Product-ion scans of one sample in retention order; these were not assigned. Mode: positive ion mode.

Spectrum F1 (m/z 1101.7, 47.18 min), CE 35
strong (>30%): 647.3 665.3 1083.6
medium (5-30%): 339.1 485.2 486.3 504.3 607.4 891.4 892.4 970.3 1043.4
weak (<5%): 514.1

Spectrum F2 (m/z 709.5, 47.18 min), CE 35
strong (>30%): 597.5
medium (5-30%): 596.4 691.4
weak (<5%): 611.4

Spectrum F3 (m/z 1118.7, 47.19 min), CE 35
strong (>30%): 581.4 587.6 747.5 816.7 828.7 833.6 876.7 880.8 902.2 948.5 971.6 1008.7 1021.6 1091.6

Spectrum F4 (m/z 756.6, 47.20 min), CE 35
strong (>30%): 496.5 500.3 599.3
medium (5-30%): 478.5 518.2 527.6 568.9 573.4 600.1 615.7 627.6 643.3 644.8 738.5

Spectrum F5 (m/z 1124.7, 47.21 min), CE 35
strong (>30%): 1065.6 1066.7
medium (5-30%): 994.6 995.6 1105.7 1106.6
weak (<5%): 1038.7

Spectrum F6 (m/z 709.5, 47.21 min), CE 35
strong (>30%): 597.0 597.6
medium (5-30%): 317.2 453.1 500.4 510.5 543.4 570.0 579.7 611.6 615.6 691.3
weak (<5%): 383.6 503.0

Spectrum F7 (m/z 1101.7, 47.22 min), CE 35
strong (>30%): 665.4
medium (5-30%): 485.3 486.4 607.4 647.3 891.3 892.4 970.5 988.5 1043.3 1083.6
weak (<5%): 339.1

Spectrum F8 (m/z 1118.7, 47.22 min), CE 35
strong (>30%): 602.3 816.4 1008.5 1075.0 1090.7 1091.6 1101.6
medium (5-30%): 620.4 763.5 779.4 942.9 973.5 980.6 1031.6

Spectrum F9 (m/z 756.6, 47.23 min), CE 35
strong (>30%): 496.3 500.3 599.1 644.4
medium (5-30%): 433.6 443.3 453.5 518.2 556.5 608.2 626.8 658.6 698.1 720.4

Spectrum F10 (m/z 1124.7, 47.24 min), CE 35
strong (>30%): 1065.7 1066.6
medium (5-30%): 994.6 995.5 1105.6 1106.6
weak (<5%): 1038.6 1096.7

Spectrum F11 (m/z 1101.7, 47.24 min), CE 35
strong (>30%): 647.2 665.3 1083.6
medium (5-30%): 339.1 485.3 486.3 607.4 891.4 892.4 970.3 988.5 1043.5

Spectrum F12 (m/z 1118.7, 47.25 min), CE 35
strong (>30%): 1008.7 1075.9 1090.2 1091.2
medium (5-30%): 623.4 763.2 781.7 894.8 910.4 1007.2 1017.4 1020.7 1062.9 1075.0
